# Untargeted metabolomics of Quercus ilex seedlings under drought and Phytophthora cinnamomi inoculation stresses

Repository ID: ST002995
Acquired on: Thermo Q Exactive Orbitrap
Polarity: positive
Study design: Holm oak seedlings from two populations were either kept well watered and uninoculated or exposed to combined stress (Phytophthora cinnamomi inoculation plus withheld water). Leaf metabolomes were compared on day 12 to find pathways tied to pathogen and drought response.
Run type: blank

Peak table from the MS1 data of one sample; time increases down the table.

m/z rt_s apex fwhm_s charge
375.295 661 4.4e5 2 -
525.375 661 1.3e6 3 1
373.226 661 8.6e5 2 -
328.320 661 6.7e5 2 -
363.181 661 6.5e5 2 -
359.247 661 6.4e5 2 -
343.269 661 5.4e5 2 -
165.988 661 2.8e5 18 -
106.999 661 2.6e5 3 -
123.091 661 2.3e5 3 -
483.329 662 4.2e5 2 -
304.894 662 2.9e5 18 -
336.221 662 2.6e5 1 -
136.931 662 2.3e5 7 -
645.553 662 1.1e6 2 1
251.125 662 2.9e5 17 -
281.208 662 2.6e5 14 -
133.039 662 3.0e5 9 -
103.075 662 2.7e5 9 -
231.047 662 2.4e5 5 -
473.344 662 2.3e5 2 -
284.294 663 1.1e6 2 -
116.982 663 1.0e6 8 -
133.029 663 2.9e5 3 -
339.287 663 4.3e5 2 -
298.915 663 2.8e5 5 -
243.106 663 2.7e5 16 -
130.965 663 5.0e5 2 -
497.344 663 4.2e5 2 -
201.037 663 3.8e5 9 -
229.141 663 3.0e5 17 -
236.167 663 3.0e5 15 -
112.076 663 3.0e5 9 -
116.990 664 9.9e5 11 -
193.070 664 2.6e5 4 -
207.099 664 2.5e5 7 -
321.210 664 1.8e6 2 1
381.297 664 8.4e5 2 -
548.612 664 7.3e5 3 1
395.214 664 5.1e5 2 -
